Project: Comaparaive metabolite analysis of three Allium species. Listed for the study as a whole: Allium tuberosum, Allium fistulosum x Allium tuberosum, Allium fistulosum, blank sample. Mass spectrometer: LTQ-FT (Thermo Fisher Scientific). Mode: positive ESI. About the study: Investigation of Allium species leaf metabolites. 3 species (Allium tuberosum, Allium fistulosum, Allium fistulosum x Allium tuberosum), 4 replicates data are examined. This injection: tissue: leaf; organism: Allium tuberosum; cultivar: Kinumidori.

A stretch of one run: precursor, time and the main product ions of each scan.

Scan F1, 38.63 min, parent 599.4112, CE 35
m/z (Th)                Relative intensity (%)
-----------------------------------------------
221.1322                11
237.0754                4
281.2812                6
299.2886                4
359.3380                3
364.3077                5
373.2225                4
377.2200                4
391.3240                5
415.2930                4
441.3040                5
489.4854                5
493.2881                4
507.3566                100
563.2900                4
581.3564                28

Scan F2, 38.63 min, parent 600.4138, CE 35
m/z (Th)                Relative intensity (%)
-----------------------------------------------
209.1410                6
221.1258                18
222.1412                3
223.0984                4
233.1483                5
235.2589                3
237.2299                4
281.1458                6
285.1766                3
299.2697                7
359.2891                4
364.2998                4
365.3741                5
373.2590                4
377.2468                8
391.0700                7
415.3862                4
441.2550                8
489.4218                4
493.3746                4
507.3419                100
508.3523                40
563.3606                9
581.3423                44
582.3845                19

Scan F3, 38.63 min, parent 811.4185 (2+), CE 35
m/z (Th)                Relative intensity (%)
-----------------------------------------------
308.2077                3
666.0597                11
667.1230                3
679.7386                28
680.5113                32
722.6979                12
727.8026                3
736.6302                100
737.6168                16
788.1137                19
789.0425                6
793.2621                5
794.0257                6
801.7745                7
994.5127                3
1065.4829               8
1066.5643               4
1164.5850               15
1165.6179               12
1166.6174               4
1221.5559               8
1222.5496               5
1223.6459               3

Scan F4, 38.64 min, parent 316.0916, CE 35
m/z (Th)                Relative intensity (%)
-----------------------------------------------
95.0407                 4
119.1006                5
121.1579                5
132.8935                4
145.1606                6
149.1980                4
151.1698                6
168.9767                3
221.2475                8
229.0168                4
233.1801                12
237.2858                4
249.1081                5
254.9563                6
257.0207                5
259.1406                17
260.9300                47
263.0880                5
270.0073                6
271.2750                11
273.0536                100
275.2576                10
279.1135                14
280.0554                5
284.2371                5
287.2833                13
288.1260                26
290.1946                5
294.2165                8
297.7693                25
299.7177                9
300.8006                14
307.9920                28

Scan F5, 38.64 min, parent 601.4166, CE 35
m/z (Th)                Relative intensity (%)
-----------------------------------------------
209.1997                4
221.1508                11
222.1732                10
223.1520                5
233.1808                4
234.2064                4
237.1772                5
248.2292                4
281.3287                6
282.1954                4
286.1574                3
287.2185                4
299.2929                4
322.2367                4
360.3560                4
364.2380                4
365.2102                6
366.3736                5
377.3798                3
378.3357                8
379.2983                3
392.2972                6
402.3046                3
442.4141                8
490.3753                5
494.3788                4
507.5124                36
508.3611                100
509.3060                27
526.4755                3
564.3167                14
582.3646                86
583.4249                17

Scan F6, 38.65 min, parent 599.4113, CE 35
m/z (Th)                Relative intensity (%)
-----------------------------------------------
221.1760                9
233.2296                4
281.3195                7
299.2229                3
364.3304                3
377.3004                5
441.4146                5
507.3444                100
563.3182                5
581.4448                23

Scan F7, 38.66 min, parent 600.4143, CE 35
m/z (Th)                Relative intensity (%)
-----------------------------------------------
203.2119                4
207.1743                6
209.2589                4
221.1473                19
222.2428                4
225.2700                3
237.2935                4
259.3206                3
273.3220                4
275.2592                3
281.2299                6
286.1712                3
299.1534                6
359.3746                4
364.4174                7
365.3340                4
377.1744                6
391.3624                4
415.2288                5
417.2559                3
441.3476                7
489.3305                4
493.3391                5
507.3434                100
508.3557                42
563.4000                7
581.3823                48
582.3989                19

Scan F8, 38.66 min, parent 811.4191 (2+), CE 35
m/z (Th)                Relative intensity (%)
-----------------------------------------------
666.0546                13
679.8025                26
680.4103                20
681.0667                7
722.4031                8
723.1143                7
727.7672                3
736.5662                100
737.5178                19
788.1424                20
789.0617                3
793.5914                8
801.6594                6
994.5606                3
1065.4559               9
1066.5465               4
1164.5835               17
1165.5776               12
1166.6001               3
1221.5713               6

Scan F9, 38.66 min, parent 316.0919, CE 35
m/z (Th)                Relative intensity (%)
-----------------------------------------------
105.0694                14
118.9591                5
133.0435                10
159.1276                14
170.9591                14
174.1177                5
176.1595                5
195.0979                9
198.0654                15
199.2285                7
203.1975                22
213.1151                7
216.0763                14
221.1707                6
242.2443                11
245.2123                17
255.0947                35
256.8720                5
260.9916                100
267.1991                41
270.1692                63
271.1953                6
273.2381                49
284.2268                23
285.1369                26
286.2776                20
288.1951                77
293.8456                32
297.2013                87
298.0399                77
298.9375                16
300.2133                22
300.8680                7
302.0555                38
308.9225                5
312.8964                17

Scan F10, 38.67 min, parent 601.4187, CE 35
m/z (Th)                Relative intensity (%)
-----------------------------------------------
203.0087                3
207.2295                4
209.1594                5
221.2366                12
233.2047                4
287.3037                3
299.2861                3
359.3269                3
360.3948                4
364.2651                4
365.2518                6
377.3409                3
378.3813                5
391.3048                3
392.2885                4
416.2892                3
441.3127                3
442.4079                6
490.3810                4
494.3576                3
507.3205                23
508.3485                100
509.4380                18
526.3737                4
564.3677                14
582.3835                75
583.3582                21

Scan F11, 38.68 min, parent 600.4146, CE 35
m/z (Th)                Relative intensity (%)
-----------------------------------------------
207.2402                5
209.1060                7
221.1858                18
222.1713                3
225.0788                4
233.1923                6
273.1777                3
275.2243                4
281.1696                7
285.2324                3
287.3185                3
299.3312                5
359.2751                5
364.2211                4
365.3164                5
373.2781                4
377.3370                6
391.3162                5
415.3075                5
441.2748                8
489.3528                5
493.3780                4
507.3892                100
508.3929                37
563.3918                10
581.3610                52
582.4921                18

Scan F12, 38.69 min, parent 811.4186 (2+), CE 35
m/z (Th)                Relative intensity (%)
-----------------------------------------------
665.7812                6
666.5306                8
680.0746                42
681.0295                9
722.5945                11
728.1536                7
736.6074                100
737.5405                15
788.1515                18
789.0547                3
793.2000                6
793.8673                3
801.7816                5
994.4623                3
1065.4377               7
1066.5305               4
1164.5298               13
1165.5579               9
1166.5514               3
1221.6091               5
1222.5580               3

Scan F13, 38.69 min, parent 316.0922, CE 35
m/z (Th)                Relative intensity (%)
-----------------------------------------------
91.0237                 10
135.1724                5
148.1771                6
163.1396                10
187.0653                6
188.1207                20
188.8860                6
195.0309                8
212.1617                10
219.2162                8
223.0195                8
226.9874                5
231.2329                16
232.9076                5
250.0995                19
255.1309                22
259.1721                14
261.1455                100
262.1014                5
266.2866                9
268.9367                5
273.1661                42
274.3190                33
275.0693                16
278.8265                5
284.0173                6
288.3062                34
289.9101                29
292.9162                9
294.3329                18
297.3318                54
298.1595                47
299.3363                9
301.1017                32
302.1329                15
306.8805                60

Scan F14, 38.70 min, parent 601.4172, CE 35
m/z (Th)                Relative intensity (%)
-----------------------------------------------
203.1447                3
206.9028                4
209.1951                5
221.1377                11
222.1862                7
223.1962                3
233.2195                4
234.1581                4
281.2249                4
282.2392                4
286.1295                3
299.1778                4
300.3255                3
365.2305                4
366.3229                4
378.2914                7
392.4233                6
416.3557                4
418.3090                3
424.2349                4
442.4932                7
490.5298                4
494.3724                5
507.2996                25
508.3133                100
509.3655                26
526.3970                4
564.3691                12
565.4374                4
582.3745                74
583.3185                16

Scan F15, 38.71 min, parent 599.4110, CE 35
m/z (Th)                Relative intensity (%)
-----------------------------------------------
207.1914                3
209.2555                4
221.1863                14
223.1109                3
247.2535                3
273.0698                3
281.2278                6
364.2908                5
373.2452                4
377.2171                5
391.2819                4
415.2913                6
441.4140                7
489.4747                5
493.3267                6
507.3596                100
563.3951                7
581.4460                27

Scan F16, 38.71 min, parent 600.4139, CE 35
m/z (Th)                Relative intensity (%)
-----------------------------------------------
197.1939                3
203.2396                4
207.2221                5
209.1805                7
221.1086                21
233.2099                4
237.1246                4
247.2769                3
273.0824                4
281.3375                6
299.2062                4
313.2600                3
359.2896                4
364.3557                4
365.1659                6
373.3790                4
377.3148                8
391.3276                5
401.2762                3
417.3185                3
441.2977                8
442.3671                5
489.2970                7
493.3601                5
507.3174                100
508.4008                40
563.4518                8
564.4007                4
581.4191                51
582.4708                19

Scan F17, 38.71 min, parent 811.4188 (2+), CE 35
m/z (Th)                Relative intensity (%)
-----------------------------------------------
665.8118                9
666.5060                7
680.0388                47
680.9767                10
722.3353                5
723.1301                9
727.6942                4
736.5857                100
737.5087                19
787.8644                9
788.5180                12
793.4313                5
794.1626                4
801.8356                9
994.4587                4
1065.4949               8
1066.5872               3
1164.5068               17
1165.5499               10
1166.5635               3
1221.5012               7
1222.5732               4

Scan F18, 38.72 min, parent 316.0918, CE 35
m/z (Th)                Relative intensity (%)
-----------------------------------------------
91.0745                 7
133.0616                25
134.9560                9
151.0376                7
159.1016                20
172.9297                15
179.2159                11
201.0547                12
215.0378                7
220.9703                17
231.2739                9
237.1940                15
244.3037                6
250.1751                35
253.2422                10
255.1715                24
258.0724                10
261.0582                100
263.3327                33
264.0431                13
269.1016                21
270.2734                7
272.9556                60
274.9020                54
276.2473                18
279.1690                43
286.2964                10
287.7499                21
297.2250                53
297.9719                97
299.1690                19
299.8519                16
301.0923                9
304.7493                11
306.7921                7
308.1105                22

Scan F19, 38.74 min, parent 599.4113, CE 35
m/z (Th)                Relative intensity (%)
-----------------------------------------------
207.1753                5
209.2368                4
221.1279                13
233.2514                4
247.2083                3
259.2122                3
281.2526                6
299.2436                3
359.3176                3
364.2726                4
377.3118                5
401.3218                3
415.2971                4
441.3694                6
489.4030                6
507.3394                100
563.4604                5
581.4256                30

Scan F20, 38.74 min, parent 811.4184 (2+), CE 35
m/z (Th)                Relative intensity (%)
-----------------------------------------------
666.1041                11
679.8672                28
680.5286                26
722.5760                14
723.3904                3
727.7128                6
736.5642                100
737.4998                20
788.0795                16
788.9737                8
793.3773                6
794.0872                6
801.6122                4
994.4763                5
1065.4700               8
1066.5929               4
1164.5696               17
1165.5618               11
1221.5204               8
1222.5906               4

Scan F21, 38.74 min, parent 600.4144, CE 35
m/z (Th)                Relative intensity (%)
-----------------------------------------------
203.2197                3
207.2021                4
209.1985                5
221.1866                18
223.2820                3
233.2625                5
237.1953                4
247.2246                4
259.2660                3
281.1632                8
299.2648                5
359.3148                4
364.2669                6
365.2549                5
373.3884                4
377.1726                8
391.3463                4
415.2926                4
441.3597                8
489.4542                3
493.3362                5
507.2991                100
508.3433                33
563.3652                8
564.4638                4
581.3683                42
582.3603                16

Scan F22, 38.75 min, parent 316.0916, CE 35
m/z (Th)                Relative intensity (%)
-----------------------------------------------
105.9749                6
153.1888                8
154.9587                4
159.1716                12
163.1699                18
171.0592                35
176.1472                14
187.0330                9
190.1814                4
193.1826                5
208.1438                5
211.1695                8
232.2904                9
234.9538                8
241.2584                11
244.0184                8
247.2492                18
248.1009                10
250.0963                11
255.0907                9
259.2666                28
260.3217                21
260.9961                100
265.0622                11
269.2889                45
272.1315                26
272.9577                69
275.3030                5
278.7284                44
280.2155                13
289.0320                13
290.0202                9
298.3647                55
301.2334                37
306.9980                79
307.6909                19

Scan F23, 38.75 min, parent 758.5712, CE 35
m/z (Th)                Relative intensity (%)
-----------------------------------------------
396.0729                3
396.8705                6
410.8628                4
413.1082                10
426.9671                11
428.1365                20
429.0925                19
442.0920                36
443.1801                14
443.8914                47
465.3269                3
484.5186                5
496.3343                8
501.1213                8
502.1910                27
503.1072                4
515.9154                38
517.1061                36
518.1002                100
533.8962                4
544.1045                8
559.3793                8
561.2382                5
565.1080                8
645.7631                5
665.0601                10
711.9937                6
726.4460                6
729.7324                6
730.9258                4
740.0965                64
742.8594                6

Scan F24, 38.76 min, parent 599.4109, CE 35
m/z (Th)                Relative intensity (%)
-----------------------------------------------
203.1527                4
207.2312                3
209.1796                4
221.1428                15
233.1283                4
273.1870                3
275.1476                3
281.2891                7
359.3580                3
364.2784                5
373.3263                3
377.3496                4
415.3010                5
441.3994                6
489.3461                7
493.3211                4
507.4186                100
563.4545                8
581.3212                26

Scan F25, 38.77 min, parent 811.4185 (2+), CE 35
m/z (Th)                Relative intensity (%)
-----------------------------------------------
665.7927                8
666.5251                8
680.0613                50
681.0075                9
722.6680                14
723.5435                3
727.7075                6
736.5754                100
737.5028                20
788.0755                19
789.0510                4
793.1772                8
794.0744                4
801.7073                6
994.5166                4
1065.4795               7
1066.4736               5
1164.5000               19
1165.4857               9
1221.5471               7
1222.6179               4

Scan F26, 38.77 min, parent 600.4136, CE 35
m/z (Th)                Relative intensity (%)
-----------------------------------------------
207.2352                4
209.2686                6
221.1410                21
222.2497                3
223.2591                3
233.1751                5
237.1888                3
247.0179                4
281.2070                8
287.2521                4
299.3089                4
359.3198                5
364.3411                4
365.3338                4
373.2410                3
377.1787                8
391.3210                6
401.4223                3
415.3458                4
441.3542                7
489.3616                5
493.3455                4
507.3586                100
508.3629                29
525.3317                4
563.4086                7
564.5477                3
581.3837                47
582.4150                20

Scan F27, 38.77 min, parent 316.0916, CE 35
m/z (Th)                Relative intensity (%)
-----------------------------------------------
133.0800                26
150.9983                35
173.1577                13
174.0134                11
179.1962                26
194.2225                22
203.0599                24
219.0107                6
240.2619                12
243.2289                53
245.1303                19
246.9758                10
250.1016                26
255.2502                7
259.2335                19
259.9708                7
260.8983                83
262.7351                9
273.0192                100
274.2581                81
278.8011                45
283.3305                48
287.3297                7
287.9316                43
289.2768                11
293.2195                25
295.1343                49
297.1664                70
298.0369                51
298.9206                35
299.9821                8
301.1571                45
302.1156                26
307.3687                65
308.0022                13
308.9272                29

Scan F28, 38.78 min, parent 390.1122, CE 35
m/z (Th)                Relative intensity (%)
-----------------------------------------------
137.0859                21
164.2110                19
184.1847                8
215.2076                6
219.0421                7
242.0617                6
256.8893                6
265.3162                19
276.2002                6
296.3099                7
298.3209                86
303.3698                7
308.0547                100
321.9496                56
325.8177                7
327.3940                10
328.2175                5
332.9719                19
334.0577                14
335.7694                6
341.3509                8
343.2542                7
344.3707                10
345.3250                7
346.2457                17
349.0896                20
352.8168                11
353.7661                6
359.0462                6
361.9656                25
371.3642                34
372.2093                78
375.2635                13
376.0860                27
380.7133                47
382.9320                22

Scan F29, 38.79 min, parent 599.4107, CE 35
m/z (Th)                Relative intensity (%)
-----------------------------------------------
209.2034                4
221.1470                14
233.2850                4
259.1939                3
281.1559                6
299.1556                5
364.3027                5
373.4408                4
377.2538                4
391.3583                4
441.3823                7
489.3591                7
493.3217                4
507.3441                100
563.4445                7
581.5109                27

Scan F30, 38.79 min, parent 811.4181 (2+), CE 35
m/z (Th)                Relative intensity (%)
-----------------------------------------------
308.2568                5
456.1802                3
538.2738                5
626.2943                3
666.0561                19
666.9273                4
680.0910                89
681.1476                14
722.6089                22
723.4565                4
728.0615                5
736.3932                100
737.0233                92
737.9131                8
788.1406                30
789.1686                7
792.7908                9
793.5737                12
794.4568                3
801.7722                11
994.4095                5
1065.4595               14
1066.5081               6
1164.5214               24
1165.5575               17
1166.6344               6
1221.5825               12
1222.5908               6

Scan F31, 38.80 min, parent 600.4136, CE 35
m/z (Th)                Relative intensity (%)
-----------------------------------------------
207.2511                5
209.0638                5
221.1175                17
233.2120                4
235.1704                3
237.2387                3
247.1860                4
281.1729                6
299.2626                4
359.2452                3
364.2758                5
365.4036                5
373.3386                4
377.2885                5
391.2911                5
401.1057                4
415.2916                4
441.3172                7
489.5705                4
493.4109                5
507.3237                100
508.3485                28
563.4583                8
564.4965                4
581.3779                48
582.4116                21

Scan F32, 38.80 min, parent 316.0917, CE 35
m/z (Th)                Relative intensity (%)
-----------------------------------------------
147.0739                11
161.0873                5
173.2097                7
187.0996                15
198.2472                7
218.0660                10
229.1512                10
232.1771                7
238.9281                8
245.1884                20
248.1836                4
250.1633                10
259.1658                12
260.3273                14
261.0441                100
269.2997                54
270.2841                9
272.8790                11
274.3137                7
275.0174                17
278.8609                27
279.8594                11
283.2885                8
286.1509                4
287.2688                22
289.1978                5
289.9207                7
291.0450                11
293.0707                12
294.8687                16
297.1929                25
298.1660                55
301.3554                16
303.1073                18
306.3053                23
306.9817                6

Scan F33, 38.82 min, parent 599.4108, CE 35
m/z (Th)                Relative intensity (%)
-----------------------------------------------
207.1707                6
209.0993                4
221.1908                14
233.2456                5
237.2208                3
247.1689                4
259.2657                3
273.2208                4
281.2572                7
287.3013                3
364.3522                4
365.3817                3
373.4239                3
377.2562                5
391.3645                5
415.3467                4
441.3680                6
489.5370                4
493.2939                5
507.2999                100
563.3837                7
581.5009                36

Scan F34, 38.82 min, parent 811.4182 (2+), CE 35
m/z (Th)                Relative intensity (%)
-----------------------------------------------
308.2495                3
665.8798                9
666.5905                9
680.0189                58
681.0383                10
722.4527                10
723.1215                6
727.5989                4
728.3834                3
736.5843                100
737.5047                21
788.0912                17
789.1457                4
793.6556                10
801.7477                8
994.4020                4
1065.5244               8
1066.4607               5
1164.5323               19
1165.5598               10
1166.6172               3
1221.5502               9
1222.5413               4

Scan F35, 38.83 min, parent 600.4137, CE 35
m/z (Th)                Relative intensity (%)
-----------------------------------------------
203.1432                3
207.2039                4
209.1693                6
233.2808                7
235.1638                4
245.2655                3
247.2808                4
281.2740                10
299.3132                5
341.1030                4
359.2025                4
364.2077                5
365.2452                4
373.3308                5
377.3362                7
391.3624                8
415.3387                4
441.3271                7
489.3321                5
493.2867                6
507.3571                100
508.4435                37
563.3455                10
581.4014                56
582.3679                18

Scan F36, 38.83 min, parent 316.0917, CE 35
m/z (Th)                Relative intensity (%)
-----------------------------------------------
109.0929                5
122.9129                5
134.1221                5
147.0513                6
151.1209                8
162.0903                16
182.8986                15
185.2383                13
197.0932                8
202.2041                8
203.0607                7
204.0818                8
205.0360                9
208.0672                17
215.9854                8
224.0957                14
244.1676                4
246.2676                5
248.1124                7
249.1246                8
260.9504                100
269.2860                26
270.9854                8
271.7778                12
272.9476                39
274.7857                12
279.0836                15
280.2217                10
284.7733                20
287.9793                13
293.0528                20
297.7496                30
301.3572                70
307.1106                8
308.2525                36
313.0393                10

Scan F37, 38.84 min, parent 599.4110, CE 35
m/z (Th)                Relative intensity (%)
-----------------------------------------------
209.2627                5
221.1734                17
233.2093                6
281.3120                11
287.2951                4
299.2790                5
359.3240                3
364.2922                4
377.2277                4
415.3402                6
441.4003                6
489.3593                5
493.4006                4
507.3328                100
563.3970                6
581.4626                26

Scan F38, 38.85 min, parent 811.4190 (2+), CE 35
m/z (Th)                Relative intensity (%)
-----------------------------------------------
666.0133                10
680.0908                47
681.0211                8
722.6349                11
723.5272                3
727.6908                5
736.5676                100
737.5726                22
787.8471                9
788.6255                11
793.2651                8
794.2697                4
801.3417                3
802.0756                4
994.4282                3
1065.3846               9
1066.4724               4
1164.5383               16
1165.5295               11
1166.5516               3
1221.5981               5
1222.5533               3

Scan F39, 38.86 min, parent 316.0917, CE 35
m/z (Th)                Relative intensity (%)
-----------------------------------------------
115.1377                10
121.0307                6
125.1065                4
148.0898                14
151.0373                7
204.2130                6
212.2385                5
231.1235                4
243.0585                3
246.0696                9
247.2412                6
248.8781                8
254.3109                5
260.2778                7
261.0689                100
262.2037                5
269.3300                32
271.1104                6
272.2737                7
273.2683                12
274.1523                22
274.9156                16
275.9240                7
278.9249                12
283.0928                15
286.1400                11
288.1179                47
291.0621                8
293.2679                8
295.0143                15
296.9925                24
297.7772                34
299.3364                3
300.3200                10
301.3377                5
301.9596                8

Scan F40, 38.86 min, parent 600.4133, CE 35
m/z (Th)                Relative intensity (%)
-----------------------------------------------
207.2415                3
209.2290                6
221.1652                17
233.2771                5
247.1815                3
273.1689                4
281.2103                5
359.3075                3
364.2690                4
365.2509                4
373.3719                5
377.1918                8
391.4068                6
415.3279                4
441.3387                9
489.3794                3
493.3289                4
507.2809                100
508.2940                31
563.4042                7
564.5104                3
581.3990                51
582.4069                19
